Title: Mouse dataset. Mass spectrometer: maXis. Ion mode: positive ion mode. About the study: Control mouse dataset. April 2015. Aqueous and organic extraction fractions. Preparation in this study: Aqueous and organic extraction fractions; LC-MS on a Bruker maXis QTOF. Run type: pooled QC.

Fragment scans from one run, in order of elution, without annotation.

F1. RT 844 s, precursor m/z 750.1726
-----
• 750.170 — 1000
• 748.014 — 103
• 747.515 — 89
• 421.250 — 82
• 438.287 — 79
• 701.796 — 76
• 734.461 — 76
• 748.489 — 74
• 736.738 — 73
• 744.299 — 72
-----

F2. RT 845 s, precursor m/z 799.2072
-----
• 799.201 — 1000
• 573.704 — 148
• 794.866 — 130
• 180.104 — 116
• 582.355 — 112
• 759.245 — 112
• 775.415 — 112
• 511.313 — 111
• 784.240 — 111
• 151.077 — 107
-----

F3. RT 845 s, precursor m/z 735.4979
-----
• 735.491 — 1000
• 696.465 — 261
• 403.243 — 192
• 730.835 — 169
• 331.222 — 157
• 717.478 — 153
• 115.075 — 145
• 158.968 — 145
• 707.613 — 143
• 108.087 — 141
-----

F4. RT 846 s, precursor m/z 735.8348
-----
• 735.829 — 1000
• 405.251 — 81
• 613.410 — 78
• 704.218 — 74
• 652.928 — 73
• 722.707 — 73
• 229.954 — 72
• 98.917 — 68
• 644.402 — 66
• 716.471 — 66
-----

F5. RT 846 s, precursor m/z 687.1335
-----
• 687.133 — 1000
• 410.277 — 199
• 685.449 — 145
• 408.763 — 137
• 548.876 — 115
• 684.260 — 115
• 667.697 — 109
• 487.334 — 108
• 262.080 — 106
• 206.152 — 102
-----

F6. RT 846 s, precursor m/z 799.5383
-----
• 799.542 — 1000
• 784.263 — 179
• 797.556 — 170
• 602.154 — 164
• 469.289 — 161
• 797.322 — 142
• 359.183 — 137
• 467.656 — 137
• 664.436 — 133
• 135.015 — 124
-----

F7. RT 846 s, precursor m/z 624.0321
-----
• 622.030 — 1000
• 540.005 — 124
• 477.988 — 51
• 558.014 — 44
• 541.005 — 40
• 393.971 — 35
• 475.995 — 29
• 413.975 — 29
• 289.945 — 24
• 331.954 — 23
-----

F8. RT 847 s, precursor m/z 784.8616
-----
• 784.862 — 1000
• 547.362 — 158
• 764.992 — 133
• 518.348 — 121
• 475.297 — 119
• 783.357 — 119
• 505.331 — 117
• 392.247 — 112
• 735.815 — 112
• 424.266 — 110
-----

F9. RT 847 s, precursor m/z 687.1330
-----
• 687.137 — 1000
• 108.083 — 79
• 409.265 — 64
• 257.918 — 49
• 157.097 — 49
• 555.860 — 47
• 417.257 — 46
• 488.332 — 45
• 389.253 — 44
• 667.785 — 44
-----

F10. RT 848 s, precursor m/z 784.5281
-----
• 784.527 — 1000
• 782.296 — 170
• 342.772 — 164
• 389.245 — 132
• 445.960 — 113
• 594.065 — 113
• 767.527 — 113
• 409.794 — 112
• 415.709 — 112
• 511.321 — 112
-----

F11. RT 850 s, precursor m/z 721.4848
-----
• 721.491 — 1000
• 504.656 — 429
• 467.292 — 423
• 432.881 — 407
• 380.259 — 396
• 704.202 — 396
• 668.145 — 390
• 667.127 — 363
• 685.453 — 363
• 176.792 — 352
-----

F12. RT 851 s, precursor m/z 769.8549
-----
• 769.851 — 1000
• 766.502 — 167
• 725.988 — 159
• 563.376 — 143
• 446.286 — 131
• 767.525 — 128
• 513.029 — 125
• 466.943 — 117
• 359.217 — 115
• 445.935 — 114
-----

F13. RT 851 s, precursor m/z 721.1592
-----
• 721.153 — 1000
• 677.966 — 207
• 679.443 — 207
• 678.201 — 194
• 224.151 — 162
• 462.772 — 151
• 701.686 — 151
• 569.304 — 149
• 108.083 — 145
• 613.371 — 143
-----

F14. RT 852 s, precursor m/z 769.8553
-----
• 769.858 — 1000
• 487.312 — 126
• 674.456 — 116
• 726.226 — 110
• 321.954 — 108
• 447.292 — 105
• 190.902 — 102
• 758.807 — 102
• 424.262 — 100
• 466.800 — 100
-----

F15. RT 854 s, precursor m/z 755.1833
-----
• 755.179 — 1000
• 623.442 — 158
• 740.498 — 156
• 714.475 — 154
• 740.016 — 149
• 751.524 — 149
• 753.512 — 149
• 569.853 — 147
• 714.710 — 139
• 108.081 — 137
-----

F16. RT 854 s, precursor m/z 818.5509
-----
• 818.555 — 1000
• 769.874 — 251
• 371.737 — 210
• 807.484 — 210
• 736.139 — 202
• 776.534 — 202
• 403.249 — 199
• 624.411 — 196
• 789.728 — 188
• 475.240 — 182
-----

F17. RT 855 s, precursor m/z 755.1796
-----
• 755.179 — 1000
• 432.931 — 117
• 752.018 — 108
• 714.498 — 103
• 166.121 — 99
• 714.968 — 97
• 751.975 — 96
• 753.007 — 96
• 366.225 — 93
• 714.725 — 92
-----

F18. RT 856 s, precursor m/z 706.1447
-----
• 706.146 — 1000
• 703.714 — 239
• 703.945 — 183
• 704.236 — 165
• 703.442 — 98
• 117.962 — 86
• 375.234 — 85
• 424.869 — 82
• 686.802 — 81
• 331.204 — 76
-----

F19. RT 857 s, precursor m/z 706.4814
-----
• 706.482 — 1000
• 703.962 — 119
• 703.456 — 114
• 704.222 — 114
• 703.498 — 90
• 703.723 — 71
• 704.740 — 68
• 184.898 — 58
• 447.286 — 50
• 108.085 — 49
-----

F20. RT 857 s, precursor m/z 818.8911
-----
• 818.888 — 1000
• 769.844 — 302
• 313.190 — 227
• 777.039 — 219
• 686.459 — 211
• 692.687 — 195
• 286.856 — 192
• 751.489 — 184
• 375.727 — 168
• 775.537 — 168
-----

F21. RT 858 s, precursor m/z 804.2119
-----
• 804.215 — 1000
• 512.339 — 139
• 186.118 — 124
• 101.056 — 119
• 782.029 — 119
• 583.884 — 116
• 707.168 — 116
• 787.504 — 116
• 784.197 — 112
• 784.486 — 111
-----

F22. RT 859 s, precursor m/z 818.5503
-----
• 818.549 — 1000
• 815.046 — 342
• 762.011 — 324
• 722.926 — 273
• 352.223 — 270
• 321.700 — 266
• 388.730 — 259
• 488.420 — 234
• 515.325 — 234
• 172.031 — 230
-----

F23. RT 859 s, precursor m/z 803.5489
-----
• 803.539 — 1000
• 499.415 — 134
• 788.291 — 129
• 762.506 — 124
• 790.047 — 124
• 388.245 — 120
• 475.314 — 119
• 177.122 — 115
• 762.253 — 115
• 540.885 — 114
-----

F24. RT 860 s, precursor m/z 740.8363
-----
• 740.838 — 1000
• 687.463 — 261
• 738.516 — 214
• 467.829 — 181
• 721.184 — 179
• 429.290 — 174
• 417.907 — 158
• 157.099 — 156
• 687.146 — 156
• 573.370 — 151
-----

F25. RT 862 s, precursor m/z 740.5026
-----
• 740.506 — 1000
• 736.473 — 112
• 462.806 — 103
• 687.151 — 102
• 706.735 — 95
• 438.290 — 94
• 295.198 — 92
• 718.241 — 85
• 285.809 — 83
• 663.780 — 83
-----

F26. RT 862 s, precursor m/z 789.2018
-----
• 789.202 — 1000
• 776.241 — 84
• 544.326 — 79
• 670.452 — 79
• 766.254 — 79
• 592.408 — 77
• 505.000 — 75
• 786.522 — 75
• 150.979 — 74
• 787.025 — 73
-----

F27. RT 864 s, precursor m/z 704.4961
-----
• 702.142 — 1000
• 516.370 — 924
• 409.267 — 830
• 642.933 — 764
• 571.723 — 707
• 188.103 — 689
• 446.940 — 689
• 599.438 — 689
• 467.287 — 679
• 547.367 — 679
-----

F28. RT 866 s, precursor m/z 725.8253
-----
• 725.826 — 1000
• 706.129 — 158
• 706.496 — 133
• 716.210 — 131
• 374.221 — 120
• 722.006 — 108
• 409.262 — 98
• 137.100 — 91
• 480.932 — 89
• 681.945 — 86
-----

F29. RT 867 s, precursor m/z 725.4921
-----
• 725.491 — 1000
• 706.810 — 145
• 135.004 — 113
• 706.140 — 110
• 721.820 — 94
• 706.938 — 85
• 705.813 — 84
• 282.855 — 81
• 584.244 — 81
• 723.497 — 79
-----

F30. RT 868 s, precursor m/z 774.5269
-----
• 774.525 — 1000
• 755.198 — 88
• 331.240 — 73
• 745.200 — 71
• 744.923 — 70
• 409.214 — 69
• 487.000 — 69
• 583.902 — 67
• 730.819 — 65
• 754.831 — 65
-----

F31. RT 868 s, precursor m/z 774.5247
-----
• 774.523 — 1000
• 186.118 — 114
• 395.743 — 93
• 755.269 — 85
• 684.469 — 83
• 729.217 — 81
• 730.997 — 79
• 683.074 — 76
• 717.969 — 73
• 382.225 — 72
-----

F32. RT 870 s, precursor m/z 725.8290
-----
• 725.827 — 1000
• 661.453 — 41
• 706.482 — 40
• 313.201 — 36
• 535.898 — 34
• 621.419 — 33
• 191.899 — 33
• 495.833 — 31
• 663.461 — 31
• 517.360 — 31
-----

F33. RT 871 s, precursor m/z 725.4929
-----
• 725.492 — 1000
• 313.203 — 73
• 313.689 — 69
• 467.302 — 60
• 722.208 — 57
• 583.385 — 52
• 505.323 — 51
• 720.921 — 49
• 447.289 — 48
• 692.186 — 46
-----

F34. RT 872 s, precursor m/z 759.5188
-----
• 759.515 — 1000
• 706.162 — 294
• 730.986 — 158
• 754.504 — 158
• 706.497 — 154
• 490.309 — 148
• 562.717 — 146
• 717.976 — 144
• 544.084 — 142
• 612.898 — 132
-----

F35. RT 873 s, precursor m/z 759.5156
-----
• 759.514 — 1000
• 447.297 — 164
• 718.231 — 161
• 756.501 — 156
• 713.481 — 114
• 756.687 — 108
• 740.827 — 101
• 438.286 — 100
• 739.957 — 100
• 287.166 — 97
-----

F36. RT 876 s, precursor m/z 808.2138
-----
• 808.214 — 1000
• 226.886 — 125
• 733.221 — 125
• 804.526 — 125
• 760.178 — 119
• 772.818 — 119
• 792.018 — 119
• 806.052 — 119
• 620.063 — 118
• 718.482 — 118
-----

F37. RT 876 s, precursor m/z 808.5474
-----
• 808.549 — 1000
• 765.998 — 198
• 769.508 — 121
• 770.252 — 109
• 487.317 — 103
• 755.171 — 103
• 338.817 — 99
• 421.271 — 99
• 343.847 — 95
• 528.323 — 93
-----

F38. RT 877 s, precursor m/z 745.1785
-----
• 745.175 — 1000
• 743.492 — 128
• 725.823 — 116
• 725.484 — 114
• 498.060 — 108
• 725.858 — 102
• 342.771 — 89
• 215.143 — 88
• 587.810 — 83
• 328.724 — 82
-----

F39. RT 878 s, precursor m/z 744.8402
-----
• 744.833 — 1000
• 726.140 — 275
• 725.507 — 235
• 726.511 — 194
• 390.239 — 157
• 505.345 — 150
• 707.227 — 150
• 741.839 — 150
• 402.267 — 143
• 624.725 — 141
-----

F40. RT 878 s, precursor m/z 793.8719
-----
• 793.870 — 1000
• 791.257 — 230
• 740.855 — 146
• 725.717 — 129
• 710.916 — 127
• 740.487 — 127
• 736.483 — 125
• 791.535 — 122
• 753.034 — 120
• 729.588 — 118
-----

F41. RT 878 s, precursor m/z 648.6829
-----
• 648.687 — 1000
• 404.245 — 146
• 607.377 — 144
• 191.123 — 142
• 645.661 — 138
• 646.492 — 138
• 548.322 — 135
• 645.464 — 131
• 620.440 — 129
• 371.243 — 127
-----

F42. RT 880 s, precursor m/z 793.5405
-----
• 793.541 — 1000
• 753.767 — 228
• 791.290 — 206
• 410.254 — 128
• 783.706 — 123
• 381.237 — 121
• 747.480 — 116
• 791.536 — 111
• 273.183 — 110
• 623.746 — 110
-----

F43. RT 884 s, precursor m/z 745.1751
-----
• 745.176 — 1000
• 612.430 — 63
• 726.156 — 36
• 737.505 — 36
• 739.827 — 28
• 467.300 — 26
• 438.791 — 26
• 144.073 — 26
• 699.710 — 26
• 564.376 — 25
-----

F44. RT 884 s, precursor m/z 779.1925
-----
• 779.197 — 1000
• 725.493 — 237
• 725.830 — 210
• 760.837 — 154
• 186.126 — 136
• 638.093 — 125
• 739.713 — 125
• 777.374 — 125
• 755.789 — 123
• 132.988 — 121
-----

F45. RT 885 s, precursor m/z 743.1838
-----
• 525.357 — 1000
• 740.844 — 984
• 554.358 — 856
• 699.452 — 848
• 740.233 — 808
• 496.325 — 760
• 699.984 — 664
• 700.237 — 656
• 244.177 — 632
• 739.857 — 624
-----

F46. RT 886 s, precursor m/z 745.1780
-----
• 745.175 — 1000
• 743.494 — 46
• 725.503 — 37
• 563.912 — 33
• 725.460 — 32
• 467.308 — 31
• 157.100 — 30
• 704.509 — 29
• 108.089 — 28
• 342.716 — 28
-----

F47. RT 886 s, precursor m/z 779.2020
-----
• 779.196 — 1000
• 736.225 — 151
• 777.257 — 100
• 571.357 — 93
• 736.750 — 91
• 735.983 — 90
• 736.496 — 90
• 727.654 — 88
• 496.352 — 86
• 736.912 — 86
-----

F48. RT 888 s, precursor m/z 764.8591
-----
• 764.854 — 1000
• 725.213 — 293
• 744.844 — 277
• 745.179 — 231
• 158.124 — 199
• 745.848 — 192
• 244.170 — 187
• 699.967 — 187
• 252.156 — 179
• 746.998 — 179
-----

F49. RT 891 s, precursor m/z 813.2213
-----
• 813.224 — 1000
• 769.778 — 203
• 794.232 — 153
• 762.017 — 146
• 617.053 — 132
• 695.473 — 131
• 688.735 — 119
• 750.115 — 113
• 629.425 — 110
• 793.866 — 110
-----

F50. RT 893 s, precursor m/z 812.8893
-----
• 812.895 — 1000
• 532.683 — 149
• 202.998 — 141
• 438.275 — 141
• 473.996 — 141
• 796.253 — 135
• 337.204 — 133
• 769.270 — 133
• 482.820 — 129
• 754.843 — 127
-----

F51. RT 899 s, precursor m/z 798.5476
-----
• 798.547 — 1000
• 796.809 — 129
• 421.929 — 126
• 570.330 — 124
• 584.346 — 111
• 736.276 — 111
• 778.911 — 111
• 794.911 — 111
• 792.792 — 109
• 784.280 — 108
-----

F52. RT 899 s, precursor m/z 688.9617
-----
• 688.959 — 1000
• 446.288 — 278
• 673.961 — 219
• 369.849 — 215
• 685.725 — 215
• 119.957 — 212
• 674.235 — 209
• 284.817 — 205
• 219.801 — 202
• 343.210 — 202
-----

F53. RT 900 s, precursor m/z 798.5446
-----
• 798.543 — 1000
• 796.540 — 284
• 744.642 — 265
• 311.007 — 256
• 419.044 — 229
• 380.240 — 217
• 461.313 — 213
• 758.665 — 204
• 586.745 — 198
• 744.844 — 198
-----

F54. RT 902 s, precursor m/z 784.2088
-----
• 784.206 — 1000
• 782.519 — 611
• 781.953 — 468
• 388.229 — 425
• 780.634 — 404
• 765.204 — 399
• 389.237 — 388
• 496.344 — 362
• 743.524 — 351
• 764.849 — 346
-----

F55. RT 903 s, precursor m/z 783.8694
-----
• 783.875 — 1000
• 764.858 — 532
• 764.193 — 396
• 438.277 — 360
• 396.912 — 187
• 733.221 — 180
• 670.962 — 178
• 740.252 — 176
• 779.850 — 174
• 702.968 — 169
-----

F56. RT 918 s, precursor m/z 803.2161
-----
• 803.224 — 1000
• 691.962 — 178
• 783.545 — 168
• 745.506 — 166
• 779.028 — 152
• 273.183 — 150
• 783.863 — 147
• 680.975 — 145
• 703.464 — 145
• 801.079 — 138
-----

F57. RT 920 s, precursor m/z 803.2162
-----
• 803.218 — 1000
• 783.549 — 245
• 554.379 — 202
• 226.952 — 124
• 784.548 — 108
• 463.282 — 105
• 779.539 — 102
• 761.222 — 100
• 743.790 — 97
• 782.309 — 97
-----

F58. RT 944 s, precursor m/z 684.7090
-----
• 684.713 — 1000
• 681.709 — 133
• 680.930 — 132
• 460.293 — 128
• 682.462 — 118
• 431.269 — 116
• 681.964 — 116
• 682.218 — 111
• 515.268 — 102
• 351.217 — 101
-----

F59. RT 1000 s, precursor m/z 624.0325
-----
• 622.029 — 1000
• 540.006 — 135
• 477.989 — 52
• 558.017 — 44
• 475.991 — 36
• 455.985 — 31
• 415.973 — 29
• 393.972 — 28
• 624.033 — 24
• 541.010 — 23
-----

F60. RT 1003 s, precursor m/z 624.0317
-----
• 622.030 — 1000
• 540.006 — 115
• 477.988 — 54
• 393.970 — 49
• 475.993 — 39
• 558.013 — 36
• 413.977 — 32
• 624.032 — 31
• 455.988 — 25
-----

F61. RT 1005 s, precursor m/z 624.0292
-----
• 622.029 — 1000
• 540.004 — 136
• 477.988 — 53
• 558.012 — 34
• 475.992 — 33
• 455.986 — 27
• 393.968 — 25
• 624.035 — 23
• 413.977 — 21
-----

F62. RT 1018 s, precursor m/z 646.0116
-----
• 644.007 — 1000
• 480.042 — 164
• 637.770 — 147
• 385.922 — 145
• 583.263 — 143
• 522.588 — 139
• 288.121 — 135
• 287.949 — 133
• 396.099 — 133
• 459.809 — 133
-----
